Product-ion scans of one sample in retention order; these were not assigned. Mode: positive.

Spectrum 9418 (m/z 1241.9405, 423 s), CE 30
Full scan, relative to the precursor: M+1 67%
340.5309 4 / 217.0071 4 / 184.0732 100 / 139.0767 5

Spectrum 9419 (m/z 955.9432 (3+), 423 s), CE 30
2713.6829 8 / 1871.7484 7 / 1503.3304 7 / 1285.3252 12 / 1266.7461 7 / 1143.7451 8 / 1051.6301 7 / 955.9476 100 / 884.2390 9 / 868.5544 9 / 855.5708 13 / 850.5453 8 / 817.0181 8 / 768.4605 10 / 727.1210 6 / 617.8993 9 / 567.3666 13 / 533.3335 10 / 500.3120 7 / 485.2881 15 / 476.3190 10 / 467.3143 7 / 426.3433 7 / 426.2746 12 / 367.2611 10 / 298.1998 7 / 289.3097 6 / 285.1816 17 / 284.1844 9 / 245.1483 7 / 216.1235 50 / 202.1072 29

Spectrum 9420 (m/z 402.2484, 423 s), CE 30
348.6859 85 / 325.7146 77 / 137.0180 81 / 104.9554 77 / 88.1114 100 / 56.0650 71 / 50.9689 65

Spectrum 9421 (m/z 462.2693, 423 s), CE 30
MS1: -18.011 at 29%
451.3469 88 / 394.2220 78 / 377.4418 95 / 195.2017 84 / 88.1121 100

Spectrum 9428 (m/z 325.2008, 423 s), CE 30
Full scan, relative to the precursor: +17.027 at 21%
306.7365 98 / 81.3006 97 / 81.2946 84 / 78.3429 93 / 70.6903 84 / 69.6976 84 / 57.4132 100

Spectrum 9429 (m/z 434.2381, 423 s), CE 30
280.9525 82 / 162.3471 87 / 123.1171 100 / 80.0576 76 / 68.6549 84

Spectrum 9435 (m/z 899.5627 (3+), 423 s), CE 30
2505.6687 19 / 1316.3192 17 / 1200.2351 20 / 899.5685 100 / 782.5059 16 / 716.4655 21 / 713.7972 15 / 533.3296 17 / 485.2885 24 / 298.2028 19 / 216.1236 97 / 202.1082 38

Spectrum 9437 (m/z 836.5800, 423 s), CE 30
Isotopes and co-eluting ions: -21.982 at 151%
492.8870 4 / 185.0754 5 / 184.0731 100 / 184.0525 6

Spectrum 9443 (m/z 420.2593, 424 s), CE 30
341.1766 100 / 179.7286 73 / 153.4442 77 / 107.3888 76 / 72.2006 82 / 58.7755 73

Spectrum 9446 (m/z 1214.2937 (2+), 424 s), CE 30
1683.3496 7 / 824.5186 26 / 802.5372 8 / 765.4371 9 / 676.3525 6 / 642.4591 13 / 641.4566 37 / 524.3107 16 / 500.3135 10 / 225.1487 7 / 212.5860 6 / 184.0728 100

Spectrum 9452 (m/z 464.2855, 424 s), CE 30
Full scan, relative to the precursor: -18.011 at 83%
291.0221 100 / 200.0849 77 / 144.9803 82 / 73.9732 85

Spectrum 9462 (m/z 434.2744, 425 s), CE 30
313.4879 75 / 247.3552 70 / 125.9723 66 / 99.0440 95 / 88.1121 100 / 72.2193 76 / 64.6501 71

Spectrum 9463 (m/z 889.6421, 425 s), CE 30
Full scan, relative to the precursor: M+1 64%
184.0740 100 / 164.3916 20 / 151.0313 20 / 96.9568 22

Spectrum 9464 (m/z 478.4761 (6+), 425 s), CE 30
2535.9014 100 / 1563.5415 93 / 611.9750 88 / 299.7521 81

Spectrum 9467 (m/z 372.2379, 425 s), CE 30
334.6338 50 / 325.5093 49 / 227.7141 48 / 197.6102 46 / 186.9727 47 / 102.2516 53 / 88.1120 100 / 78.5374 55 / 76.2536 49 / 55.0250 45 / 52.8371 52

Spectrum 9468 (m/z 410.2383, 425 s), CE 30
384.7559 77 / 263.8260 86 / 148.1106 74 / 123.1173 100 / 73.0860 83 / 60.0367 73

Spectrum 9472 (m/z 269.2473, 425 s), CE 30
155.6823 100 / 146.7359 87 / 112.6518 93

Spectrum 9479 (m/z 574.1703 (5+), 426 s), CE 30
2235.2627 23 / 585.3831 20 / 574.1693 100 / 548.0406 20 / 531.3419 22 / 284.6790 32 / 247.0462 23 / 216.1225 18

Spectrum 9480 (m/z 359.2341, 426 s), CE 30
317.3469 82 / 185.1655 79 / 143.0933 100 / 59.0604 79

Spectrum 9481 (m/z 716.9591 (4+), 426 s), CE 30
2860.0706 12 / 982.5873 15 / 929.9196 11 / 868.5532 20 / 750.7670 10 / 716.9604 100 / 664.1844 16 / 663.9371 21 / 663.6813 18 / 663.4310 18 / 621.3938 13 / 601.0537 15 / 567.3710 21 / 534.6894 17 / 533.3356 16 / 485.2862 22 / 476.8205 15 / 476.3139 24 / 426.7683 14 / 426.2713 19 / 391.7452 17 / 375.7669 11 / 367.2581 9 / 364.7973 12 / 334.7303 11 / 325.7231 27 / 285.1818 17 / 284.6853 15 / 284.1869 28 / 263.7323 9 / 216.1230 33 / 202.1075 32

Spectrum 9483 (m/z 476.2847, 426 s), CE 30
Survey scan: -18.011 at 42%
472.4587 81 / 151.9938 83 / 99.0696 100 / 82.2436 84 / 80.4928 92 / 76.4284 85 / 62.4128 91 / 58.5365 85 / 54.5011 86 / 52.2816 95

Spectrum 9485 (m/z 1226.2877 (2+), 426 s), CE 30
1925.1802 15 / 960.4518 14 / 825.5295 35 / 824.5201 69 / 792.9155 13 / 766.4497 26 / 765.4484 45 / 643.4562 18 / 642.4548 70 / 641.4509 100 / 618.6736 14 / 435.2076 12 / 413.2951 12 / 376.0295 12 / 237.9469 13 / 184.0730 27

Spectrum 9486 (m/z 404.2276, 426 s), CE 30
204.8695 100 / 109.2134 95 / 73.3154 96

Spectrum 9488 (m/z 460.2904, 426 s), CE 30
394.1565 26 / 383.3151 53 / 368.2795 30 / 202.2351 24 / 182.9151 27 / 166.1747 25 / 159.0654 100 / 119.0858 34 / 105.0932 26

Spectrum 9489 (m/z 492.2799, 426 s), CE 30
244.2231 67 / 206.2569 59 / 102.1274 100 / 79.9540 63

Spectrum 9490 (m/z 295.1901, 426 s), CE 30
227.4254 93 / 186.2930 87 / 158.5365 100 / 135.7429 95 / 101.2084 85 / 54.5732 85 / 51.9501 97

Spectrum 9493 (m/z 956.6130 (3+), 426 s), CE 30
1285.3151 9 / 1284.8158 16 / 1265.7336 7 / 1200.2361 8 / 1052.6434 8 / 1051.6500 11 / 956.6167 100 / 922.9149 8 / 884.5783 10 / 868.5406 8 / 856.2150 7 / 855.8799 9 / 855.5679 7 / 817.5264 10 / 801.0356 9 / 769.4708 7 / 768.4645 13 / 760.0014 9 / 659.4451 7 / 618.4049 8 / 568.3629 12 / 567.8613 7 / 567.3700 8 / 533.3387 9 / 499.3040 9 / 485.2849 16 / 426.2737 12 / 367.2633 10 / 325.7220 7 / 302.1989 9 / 298.2032 11 / 285.1816 25 / 284.6849 7 / 284.1860 12 / 216.1230 50 / 202.1070 30

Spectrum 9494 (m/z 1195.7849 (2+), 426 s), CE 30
1301.1492 41 / 641.4462 46 / 454.1458 35 / 184.0739 100

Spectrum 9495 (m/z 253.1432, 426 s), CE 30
150.1043 91 / 96.4977 99 / 92.1126 95 / 63.1439 95 / 59.6864 94 / 52.7119 100

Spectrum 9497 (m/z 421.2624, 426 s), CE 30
367.3153 51 / 341.1793 100 / 332.3464 51 / 183.8955 55 / 138.1294 52 / 66.0120 55 / 52.0013 64

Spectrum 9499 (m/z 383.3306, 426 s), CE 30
383.3293 100 / 290.6501 25 / 247.1396 25 / 188.3646 26 / 174.7010 26 / 168.9855 26 / 77.4915 28 / 52.7784 26

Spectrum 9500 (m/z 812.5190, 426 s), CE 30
753.4514 8 / 629.4544 31 / 184.0731 100 / 146.9816 25 / 86.0963 13

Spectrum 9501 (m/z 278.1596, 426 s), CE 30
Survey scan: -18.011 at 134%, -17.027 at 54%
165.0918 22 / 149.0231 100 / 115.0752 35 / 88.3922 23 / 68.7711 24 / 63.8735 20

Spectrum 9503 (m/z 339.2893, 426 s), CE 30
187.0881 89 / 71.9801 100 / 56.0767 79 / 56.0726 88

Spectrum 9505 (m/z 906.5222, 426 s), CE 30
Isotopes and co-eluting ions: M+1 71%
834.3505 21 / 824.5214 36 / 765.4489 53 / 752.8242 20 / 641.4504 100 / 184.0734 65 / 146.9814 44 / 118.9186 17 / 105.1358 20

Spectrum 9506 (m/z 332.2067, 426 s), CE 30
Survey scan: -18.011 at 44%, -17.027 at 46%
192.0190 71 / 125.8893 68 / 101.0597 76 / 88.1121 100

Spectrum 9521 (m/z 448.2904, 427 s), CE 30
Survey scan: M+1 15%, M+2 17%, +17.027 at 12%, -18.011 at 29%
300.1752 28 / 90.3256 31 / 89.1336 29 / 88.1118 100 / 75.9511 30 / 51.3328 34

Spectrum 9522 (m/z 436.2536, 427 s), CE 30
386.9636 18 / 149.0232 100 / 63.5779 15 / 58.7993 17 / 57.8690 16

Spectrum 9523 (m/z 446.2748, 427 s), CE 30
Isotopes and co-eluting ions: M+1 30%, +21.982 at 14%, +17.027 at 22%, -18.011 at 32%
97.6506 64 / 97.0644 71 / 88.1118 100 / 59.1482 59 / 55.9339 54

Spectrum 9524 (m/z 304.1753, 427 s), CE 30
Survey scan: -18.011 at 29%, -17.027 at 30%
211.5227 94 / 96.4737 97 / 79.9072 100 / 70.6810 96 / 62.4545 89

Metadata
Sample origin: Caenorhabditis elegans
MS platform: Thermo Orbitrap ID-X Tribrid
Sample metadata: time: day 1 adult; genotype: osm-8(dr170) ptr-23(dr180) double mutant; material: whole worms (day 1 adults); method: positive mode lipidomics, C18; medium: NGM plates with OP50, 51 mM NaCl; chromatography: Reversed phase; Thermo Accucore Vanquish C18+ UHPLC (100 x 2.1mm, 1.5um)
Study: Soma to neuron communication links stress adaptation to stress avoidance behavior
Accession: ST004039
